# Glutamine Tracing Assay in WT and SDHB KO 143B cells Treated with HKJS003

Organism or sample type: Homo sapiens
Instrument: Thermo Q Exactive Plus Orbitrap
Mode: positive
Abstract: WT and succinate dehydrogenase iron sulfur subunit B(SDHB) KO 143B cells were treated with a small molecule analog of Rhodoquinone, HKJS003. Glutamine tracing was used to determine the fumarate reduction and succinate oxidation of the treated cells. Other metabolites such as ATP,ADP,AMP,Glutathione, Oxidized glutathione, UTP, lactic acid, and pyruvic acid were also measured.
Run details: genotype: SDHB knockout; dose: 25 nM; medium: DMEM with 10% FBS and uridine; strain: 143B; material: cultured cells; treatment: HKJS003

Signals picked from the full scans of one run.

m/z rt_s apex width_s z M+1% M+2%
340.268 934 2.5e4 15 - - -
133.101 936 3.5e4 33 - - -
171.157 936 2.9e4 74 - - -
212.033 936 2.3e4 29 - - -
154.913 937 3.2e4 22 - - -
400.244 937 2.5e4 28 - - -
88.079 942 3.5e4 10 - - -
163.033 942 3.1e4 25 - - -
438.842 942 3.0e4 16 - - -
169.097 942 3.0e4 41 - - -
187.144 942 2.7e4 15 - - -
246.170 942 2.5e4 13 - - -
103.051 942 2.5e4 10 - - -
98.080 942 2.4e4 16 - - -
188.107 943 2.9e4 19 - - -
127.112 943 2.6e4 10 - - -
99.100 943 2.3e4 20 - - -
283.263 943 1.8e4 16 - - -
165.071 944 2.1e4 16 - - -
184.133 946 4.4e4 46 - - -
112.051 946 3.2e4 29 - - -
216.123 946 3.1e4 102 - - -
214.981 946 2.7e4 44 - - -
87.094 947 2.9e4 15 - - -
157.086 949 3.0e4 23 - - -
218.949 949 3.0e4 28 - - -
313.176 949 2.7e4 25 - - -
237.164 952 2.3e4 9 - - -
178.086 952 2.0e4 12 - - -
74.095 953 1.6e5 23 - - -
258.939 953 2.4e4 6 - - -
389.346 955 3.2e4 26 - - -
167.013 955 3.0e4 13 - - -
230.139 955 2.7e4 15 - - -
213.112 955 2.2e4 9 - - -
170.154 956 3.5e4 41 - - -
253.180 956 2.6e4 26 - - -
133.101 956 2.5e4 20 - - -
93.070 956 2.2e4 10 - - -
76.104 958 2.7e4 20 - - -
